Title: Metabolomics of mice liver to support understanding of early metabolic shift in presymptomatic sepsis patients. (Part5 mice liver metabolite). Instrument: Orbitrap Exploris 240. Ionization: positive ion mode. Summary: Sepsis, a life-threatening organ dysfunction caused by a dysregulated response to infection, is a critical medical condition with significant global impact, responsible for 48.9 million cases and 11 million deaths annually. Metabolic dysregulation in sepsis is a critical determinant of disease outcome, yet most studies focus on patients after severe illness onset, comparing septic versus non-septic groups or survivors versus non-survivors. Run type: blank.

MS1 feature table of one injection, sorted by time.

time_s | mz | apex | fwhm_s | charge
429 | 208.131 | 1.7e5 | 5 | -
429 | 114.066 | 1.1e5 | 103 | -
429 | 253.142 | 8.2e4 | 20 | -
429 | 332.860 | 7.8e4 | 11 | -
430 | 107.085 | 4.2e5 | 6 | -
430 | 169.122 | 3.6e5 | 7 | -
430 | 321.131 | 2.9e5 | 3 | -
430 | 97.065 | 1.3e5 | 33 | -
430 | 85.065 | 1.0e5 | 48 | -
430 | 236.072 | 8.9e4 | 66 | -
430 | 70.065 | 7.5e4 | 38 | -
430 | 308.936 | 7.5e4 | 10 | -
430 | 129.052 | 7.2e4 | 46 | -
430 | 84.081 | 6.6e4 | 30 | -
430 | 114.055 | 6.0e4 | 184 | -
431 | 191.104 | 2.9e5 | 4 | -
431 | 163.075 | 2.5e5 | 5 | -
431 | 113.096 | 1.4e5 | 7 | -
431 | 185.165 | 1.2e5 | 3 | -
431 | 157.086 | 8.6e4 | 9 | -
431 | 288.922 | 7.1e4 | 25 | -
431 | 308.195 | 1.9e5 | 3 | -
431 | 196.170 | 1.3e5 | 134 | -
431 | 69.070 | 9.5e4 | 22 | -
432 | 228.150 | 3.7e5 | 3 | -
432 | 320.170 | 1.6e5 | 3 | -
432 | 197.117 | 1.2e5 | 19 | -
432 | 267.925 | 8.4e4 | 25 | -
432 | 168.919 | 7.3e4 | 31 | -
432 | 152.107 | 6.7e4 | 4 | -
433 | 643.407 | 4.0e5 | 3 | 2
433 | 434.275 | 2.9e5 | 3 | -
433 | 117.091 | 2.6e5 | 8 | -
433 | 435.282 | 1.6e5 | 3 | -
433 | 175.133 | 1.3e5 | 5 | -
433 | 283.263 | 8.4e4 | 104 | -
433 | 258.170 | 8.3e4 | 3 | -
433 | 290.160 | 7.6e4 | 3 | -
433 | 233.175 | 6.6e4 | 17 | -
433 | 233.115 | 4.4e5 | 3 | -
433 | 665.420 | 3.0e5 | 3 | 2
433 | 207.159 | 2.6e5 | 7 | -
433 | 145.101 | 2.3e5 | 3 | -
433 | 207.099 | 1.2e5 | 8 | -
433 | 203.081 | 7.6e4 | 350 | -
433 | 279.102 | 6.9e4 | 6 | -
434 | 687.433 | 2.7e5 | 3 | -
434 | 278.888 | 9.8e4 | 64 | -
434 | 175.090 | 5.8e4 | 4 | -
435 | 101.060 | 3.7e5 | 6 | -
435 | 478.975 | 2.7e5 | 3 | 3
435 | 98.984 | 2.3e5 | 3 | -
435 | 235.154 | 2.0e5 | 5 | -
435 | 131.107 | 1.6e5 | 3 | -
435 | 180.102 | 1.3e5 | 5 | -
435 | 295.152 | 1.2e5 | 4 | -
435 | 257.137 | 1.0e5 | 5 | -
435 | 207.138 | 6.5e4 | 4 | -
436 | 336.165 | 4.0e5 | 3 | -
436 | 201.089 | 3.3e5 | 3 | -
436 | 133.065 | 3.1e5 | 3 | -
436 | 508.326 | 2.7e5 | 3 | -
436 | 193.122 | 2.5e5 | 4 | -
436 | 149.045 | 1.9e5 | 3 | -
437 | 142.123 | 2.7e5 | 5 | -
437 | 203.128 | 4.4e5 | 3 | -
437 | 149.060 | 4.2e5 | 3 | -
437 | 189.112 | 4.1e5 | 4 | -
437 | 227.022 | 3.9e5 | 3 | -
437 | 123.117 | 3.8e5 | 12 | -
437 | 776.094 | 3.5e5 | 5 | -
437 | 776.200 | 2.9e5 | 5 | -
437 | 242.175 | 2.7e5 | 3 | -
437 | 776.411 | 2.6e5 | 5 | -
437 | 819.156 | 2.0e5 | 5 | 3
437 | 776.044 | 2.0e5 | 4 | -
437 | 737.492 | 2.0e5 | 4 | -
437 | 778.985 | 1.4e5 | 5 | -
437 | 165.127 | 9.8e4 | 3 | -
437 | 123.092 | 9.7e4 | 42 | -
438 | 819.378 | 4.2e5 | 4 | -
438 | 819.432 | 4.1e5 | 4 | -
438 | 867.399 | 2.9e5 | 5 | -
438 | 737.591 | 2.7e5 | 3 | -
438 | 867.458 | 2.7e5 | 3 | -
438 | 867.517 | 2.7e5 | 4 | -
438 | 320.170 | 2.5e5 | 3 | -
438 | 776.518 | 2.5e5 | 5 | -
438 | 775.987 | 2.4e5 | 3 | -
438 | 200.107 | 2.3e5 | 5 | -
438 | 867.577 | 2.3e5 | 5 | -
438 | 243.123 | 1.8e5 | 3 | -
439 | 226.191 | 4.1e5 | 3 | -
439 | 776.306 | 3.8e5 | 5 | -
439 | 819.211 | 3.7e5 | 3 | -
439 | 776.360 | 3.3e5 | 6 | -
439 | 737.541 | 3.1e5 | 6 | -
439 | 819.600 | 2.6e5 | 3 | -
439 | 867.281 | 2.2e5 | 4 | -
439 | 737.294 | 1.9e5 | 5 | -
439 | 737.390 | 1.8e5 | 3 | -
439 | 819.656 | 1.8e5 | 5 | -
439 | 205.988 | 1.1e5 | 26 | -
439 | 173.117 | 4.3e5 | 8 | -
439 | 776.254 | 4.1e5 | 7 | -
439 | 154.123 | 2.7e5 | 5 | -
439 | 921.674 | 2.1e5 | 4 | -
439 | 187.133 | 2.0e5 | 4 | -
439 | 737.441 | 1.9e5 | 3 | -
439 | 137.096 | 1.8e5 | 17 | -
439 | 86.096 | 1.2e5 | 36 | -
439 | 450.825 | 1.1e5 | 15 | -
440 | 213.112 | 1.9e5 | 3 | -
440 | 116.071 | 1.3e5 | 195 | -
440 | 329.005 | 9.2e4 | 15 | -
441 | 111.080 | 1.4e5 | 15 | -
441 | 327.008 | 9.3e4 | 12 | -
441 | 159.982 | 1.2e5 | 12 | -
441 | 111.117 | 1.0e5 | 20 | -
442 | 228.150 | 2.6e5 | 3 | -
443 | 240.157 | 3.0e5 | 4 | -
443 | 87.044 | 2.4e5 | 8 | -
443 | 341.244 | 4.1e5 | 3 | -
443 | 85.065 | 3.3e5 | 4 | -
443 | 819.097 | 3.2e5 | 8 | -
443 | 338.184 | 3.0e5 | 3 | -
444 | 227.022 | 3.2e5 | 4 | -
444 | 215.164 | 2.5e5 | 3 | -
445 | 187.133 | 2.7e5 | 5 | -
445 | 136.022 | 1.4e5 | 10 | -
445 | 141.102 | 1.4e5 | 52 | -
446 | 97.065 | 1.4e5 | 6 | -
446 | 229.143 | 1.3e5 | 3 | -
447 | 277.128 | 3.8e5 | 3 | -
447 | 165.091 | 1.4e5 | 6 | -
448 | 116.986 | 1.3e5 | 6 | -
449 | 219.047 | 3.7e5 | 3 | -
449 | 155.143 | 3.6e5 | 3 | -
449 | 215.164 | 2.3e5 | 3 | -
450 | 167.107 | 4.1e5 | 19 | -
450 | 121.101 | 1.7e5 | 4 | -
450 | 193.122 | 1.5e5 | 4 | -
450 | 237.148 | 1.4e5 | 5 | -
451 | 217.107 | 1.3e5 | 5 | -
452 | 293.196 | 3.8e5 | 5 | -
452 | 304.175 | 2.0e5 | 16 | -
452 | 215.128 | 1.8e5 | 3 | -
452 | 241.141 | 1.9e5 | 3 | -
454 | 83.085 | 4.3e5 | 5 | -
455 | 179.143 | 2.4e5 | 13 | -
455 | 259.201 | 2.1e5 | 3 | -
456 | 329.160 | 4.1e5 | 3 | -
456 | 215.164 | 2.1e5 | 10 | -
457 | 772.468 | 3.2e5 | 3 | -
457 | 225.110 | 2.8e5 | 5 | -
457 | 217.143 | 2.8e5 | 6 | -
457 | 253.142 | 1.7e5 | 15 | -
458 | 213.148 | 3.0e5 | 7 | -
458 | 153.091 | 1.4e5 | 9 | -
458 | 309.204 | 1.3e5 | 6 | -
458 | 69.070 | 1.2e5 | 5 | -
458 | 88.021 | 3.0e5 | 3 | -
458 | 591.180 | 2.5e5 | 4 | -
458 | 179.107 | 1.3e5 | 6 | -
459 | 271.190 | 2.3e5 | 7 | -
459 | 229.143 | 1.7e5 | 3 | -
459 | 245.100 | 1.5e5 | 103 | -
459 | 193.120 | 1.5e5 | 3 | -
459 | 237.148 | 1.5e5 | 6 | -
459 | 133.086 | 1.3e5 | 5 | -
460 | 187.133 | 3.7e5 | 3 | -
460 | 201.149 | 3.1e5 | 7 | -
460 | 137.096 | 3.0e5 | 3 | -
460 | 311.183 | 2.4e5 | 7 | -
460 | 384.296 | 2.0e5 | 3 | -
460 | 251.200 | 2.0e5 | 5 | -
460 | 200.201 | 1.3e5 | 7 | -
460 | 279.204 | 4.1e5 | 3 | -
460 | 240.196 | 2.4e5 | 4 | -
460 | 173.117 | 1.8e5 | 5 | -
461 | 239.128 | 2.6e5 | 4 | -
461 | 536.406 | 2.6e5 | 5 | -
461 | 231.159 | 1.5e5 | 4 | -
461 | 169.086 | 1.5e5 | 7 | -
462 | 153.127 | 2.1e5 | 3 | -
462 | 436.254 | 1.9e5 | 3 | -
462 | 392.228 | 1.6e5 | 3 | -
462 | 117.091 | 1.6e5 | 32 | -
462 | 235.169 | 2.4e5 | 16 | -
462 | 116.986 | 1.2e5 | 3 | -
463 | 267.195 | 4.3e5 | 5 | -
463 | 227.164 | 1.9e5 | 19 | -
463 | 372.244 | 1.6e5 | 9 | -
464 | 198.185 | 4.0e5 | 3 | -
464 | 192.138 | 4.1e5 | 3 | -
464 | 300.061 | 2.4e5 | 6 | -
465 | 90.977 | 3.5e5 | 99 | -
465 | 121.101 | 3.0e5 | 11 | -
465 | 115.075 | 2.9e5 | 9 | -
465 | 135.117 | 2.3e5 | 9 | -
465 | 97.065 | 2.3e5 | 18 | -
465 | 226.951 | 2.0e5 | 75 | -
465 | 450.825 | 1.7e5 | 70 | -
465 | 196.170 | 1.6e5 | 97 | -
466 | 163.039 | 4.3e5 | 4 | -
466 | 97.101 | 4.2e5 | 5 | -
466 | 210.185 | 3.9e5 | 3 | -
466 | 151.148 | 3.1e5 | 5 | -
466 | 133.101 | 2.8e5 | 3 | -
466 | 129.091 | 2.3e5 | 3 | -
466 | 111.080 | 2.3e5 | 6 | -
466 | 119.085 | 2.2e5 | 4 | -
466 | 139.112 | 2.1e5 | 30 | -
466 | 141.091 | 1.6e5 | 22 | -
466 | 203.086 | 3.6e5 | 18 | -
466 | 251.164 | 1.4e5 | 9 | -
467 | 658.288 | 3.2e5 | 3 | -
467 | 123.080 | 2.7e5 | 21 | -
467 | 221.154 | 1.7e5 | 22 | -
468 | 195.138 | 4.0e5 | 4 | -
468 | 241.178 | 3.4e5 | 3 | -
468 | 217.143 | 2.7e5 | 5 | -
468 | 255.195 | 2.4e5 | 3 | -
469 | 269.174 | 2.7e5 | 7 | -
469 | 301.141 | 1.4e5 | 59 | -
470 | 279.030 | 4.1e5 | 3 | -
470 | 239.059 | 2.9e5 | 3 | -
470 | 115.038 | 1.1e5 | 13 | -
470 | 241.141 | 4.2e5 | 4 | -
470 | 201.148 | 3.4e5 | 3 | -
470 | 183.138 | 2.8e5 | 12 | -
470 | 230.175 | 1.5e5 | 3 | -
470 | 200.165 | 1.3e5 | 9 | -
470 | 191.143 | 1.2e5 | 12 | -
471 | 237.147 | 3.8e5 | 4 | -
471 | 137.132 | 3.5e5 | 3 | -
471 | 100.076 | 3.1e5 | 7 | -
471 | 99.044 | 1.9e5 | 7 | -
472 | 102.091 | 3.3e5 | 6 | -
472 | 185.154 | 2.6e5 | 6 | -
472 | 281.174 | 2.0e5 | 11 | -
472 | 211.144 | 1.8e5 | 3 | -
472 | 153.127 | 1.4e5 | 14 | -
472 | 167.143 | 1.2e5 | 9 | -
472 | 304.894 | 4.1e5 | 88 | -
472 | 360.048 | 1.9e5 | 3 | -
472 | 173.078 | 1.5e5 | 59 | -
472 | 281.247 | 1.4e5 | 77 | -
472 | 325.199 | 1.1e5 | 6 | -
472 | 177.993 | 9.6e4 | 22 | -
473 | 176.989 | 4.1e5 | 3 | -
473 | 268.238 | 2.2e5 | 4 | -
473 | 116.107 | 1.7e5 | 93 | -
473 | 203.081 | 1.4e5 | 24 | -
473 | 198.185 | 1.4e5 | 5 | -
473 | 247.227 | 1.2e5 | 28 | -
474 | 244.206 | 4.0e5 | 3 | -
474 | 226.123 | 3.0e5 | 3 | -
474 | 207.174 | 1.8e5 | 20 | -
475 | 179.143 | 1.7e5 | 15 | -
475 | 123.092 | 1.5e5 | 88 | -
475 | 251.164 | 1.4e5 | 22 | -
475 | 129.052 | 1.3e5 | 14 | -
476 | 210.185 | 2.4e5 | 3 | -
476 | 378.813 | 9.1e4 | 6 | -
476 | 181.159 | 1.5e5 | 12 | -
476 | 267.268 | 7.8e4 | 5 | -
477 | 369.384 | 3.0e5 | 22 | -
477 | 183.174 | 1.7e5 | 32 | -
477 | 286.201 | 1.6e5 | 5 | -
477 | 123.055 | 1.0e5 | 20 | -
477 | 229.143 | 9.8e4 | 3 | -
478 | 396.274 | 3.8e5 | 3 | -
478 | 163.075 | 2.1e5 | 5 | -
478 | 277.179 | 3.4e5 | 4 | -
478 | 255.136 | 2.9e5 | 3 | -
478 | 205.159 | 2.5e5 | 7 | -
478 | 213.185 | 2.0e5 | 23 | -
478 | 165.055 | 1.5e5 | 3 | -
478 | 179.107 | 1.5e5 | 23 | -
478 | 203.107 | 1.2e5 | 3 | -
478 | 161.133 | 1.0e5 | 4 | -
479 | 427.317 | 3.9e5 | 4 | -
479 | 187.148 | 3.4e5 | 4 | -
479 | 382.296 | 1.9e5 | 3 | -
479 | 216.196 | 1.6e5 | 3 | -
479 | 449.299 | 1.5e5 | 3 | -
479 | 215.093 | 9.6e4 | 53 | -
479 | 332.860 | 9.1e4 | 15 | -
480 | 340.348 | 2.9e5 | 21 | -
480 | 240.196 | 2.0e5 | 3 | -
480 | 168.919 | 1.1e5 | 23 | -
480 | 163.148 | 9.5e4 | 10 | -
480 | 176.972 | 7.9e4 | 5 | -
480 | 277.201 | 1.9e5 | 3 | -
480 | 239.126 | 1.3e5 | 3 | -
480 | 291.253 | 9.9e4 | 6 | -
480 | 321.315 | 9.0e4 | 6 | -
481 | 285.206 | 2.8e5 | 5 | -
481 | 307.188 | 2.7e5 | 4 | -
481 | 534.291 | 2.6e5 | 3 | -
481 | 339.214 | 2.4e5 | 3 | -
481 | 241.143 | 2.0e5 | 4 | -
481 | 278.888 | 1.5e5 | 53 | -
481 | 139.112 | 1.4e5 | 22 | -
481 | 263.889 | 1.1e5 | 52 | -
481 | 500.380 | 1.0e5 | 3 | -
481 | 281.211 | 1.0e5 | 5 | -
481 | 490.265 | 4.1e5 | 3 | -
481 | 446.238 | 3.8e5 | 3 | -
481 | 299.062 | 3.3e5 | 7 | -
481 | 355.246 | 2.9e5 | 3 | -
481 | 297.242 | 2.7e5 | 4 | -
481 | 300.202 | 1.1e5 | 24 | -
481 | 675.676 | 1.0e5 | 5 | -
482 | 238.142 | 2.4e5 | 3 | -
482 | 198.185 | 2.2e5 | 3 | -
482 | 287.233 | 2.0e5 | 3 | -
482 | 313.077 | 1.8e5 | 7 | -
482 | 368.425 | 8.8e4 | 3 | -
483 | 137.132 | 1.4e5 | 12 | -
483 | 224.201 | 1.3e5 | 3 | -
483 | 384.275 | 3.6e5 | 6 | -
483 | 210.185 | 2.5e5 | 3 | -
483 | 406.256 | 1.3e5 | 4 | -
483 | 325.200 | 1.2e5 | 9 | -
483 | 115.039 | 1.1e5 | 7 | -
483 | 158.097 | 8.7e4 | 9 | -
484 | 437.194 | 4.3e5 | 3 | -
484 | 319.175 | 3.4e5 | 3 | -
484 | 223.169 | 3.1e5 | 14 | -
484 | 251.173 | 2.6e5 | 3 | -
484 | 281.138 | 2.3e5 | 3 | -
484 | 217.106 | 2.3e5 | 11 | -
484 | 258.206 | 1.2e5 | 3 | -
484 | 125.096 | 1.1e5 | 10 | -
484 | 241.180 | 1.1e5 | 10 | -
484 | 233.175 | 1.1e5 | 3 | -
485 | 173.154 | 3.8e5 | 4 | -
485 | 184.170 | 3.3e5 | 3 | -
485 | 271.188 | 2.4e5 | 5 | -
485 | 281.174 | 1.4e5 | 9 | -
485 | 127.112 | 1.1e5 | 12 | -
485 | 114.066 | 1.0e5 | 10 | -
485 | 89.085 | 7.3e4 | 10 | -
485 | 381.298 | 4.4e5 | 60 | -
485 | 254.212 | 4.2e5 | 3 | -
485 | 620.363 | 3.9e5 | 3 | -
485 | 272.222 | 2.9e5 | 3 | -
485 | 115.112 | 2.0e5 | 5 | -
485 | 214.180 | 7.9e4 | 3 | -
485 | 241.216 | 7.7e4 | 7 | -
486 | 194.116 | 2.2e5 | 62 | -
486 | 282.883 | 1.0e5 | 21 | -
486 | 111.080 | 8.8e4 | 6 | -
487 | 283.188 | 2.6e5 | 4 | -
487 | 225.128 | 2.2e5 | 3 | -
487 | 267.157 | 1.2e5 | 6 | -
487 | 128.107 | 8.8e4 | 7 | -
487 | 331.217 | 3.4e5 | 3 | -
487 | 377.301 | 2.1e5 | 20 | -
487 | 228.232 | 1.1e5 | 15 | -
487 | 93.070 | 9.7e4 | 4 | -
487 | 188.128 | 8.6e4 | 6 | -
487 | 181.159 | 8.5e4 | 9 | -
487 | 282.279 | 8.2e4 | 8 | -
488 | 143.070 | 4.1e5 | 4 | -
488 | 430.347 | 3.6e5 | 3 | -
488 | 111.044 | 2.3e5 | 3 | -
488 | 226.217 | 1.7e5 | 3 | -
488 | 175.148 | 1.2e5 | 7 | -
488 | 139.075 | 1.1e5 | 12 | -
488 | 176.972 | 1.1e5 | 11 | -
488 | 167.143 | 9.5e4 | 9 | -
489 | 135.117 | 3.8e5 | 4 | -
489 | 177.127 | 3.7e5 | 5 | -
489 | 253.141 | 3.2e5 | 4 | -
489 | 153.127 | 3.2e5 | 4 | -
489 | 149.060 | 2.6e5 | 3 | -
489 | 219.174 | 2.4e5 | 7 | -
489 | 149.132 | 2.1e5 | 4 | -
489 | 272.258 | 1.3e5 | 6 | -
489 | 595.366 | 1.2e5 | 3 | -
489 | 503.822 | 8.7e4 | 12 | -
489 | 296.899 | 7.6e4 | 5 | -
489 | 294.206 | 3.8e5 | 5 | -
489 | 243.243 | 2.4e5 | 3 | -
489 | 239.200 | 2.1e5 | 5 | -
489 | 294.183 | 1.9e5 | 3 | -
489 | 299.162 | 1.3e5 | 3 | -
489 | 551.339 | 1.3e5 | 3 | -
489 | 191.143 | 1.2e5 | 7 | -
489 | 427.267 | 1.1e5 | 24 | -
489 | 197.190 | 1.1e5 | 11 | -
489 | 195.102 | 1.0e5 | 3 | -
489 | 137.096 | 8.9e4 | 7 | -
489 | 144.065 | 8.1e4 | 4 | -
489 | 267.268 | 7.5e4 | 9 | -
490 | 298.207 | 1.1e5 | 18 | -
490 | 120.102 | 1.1e5 | 14 | -
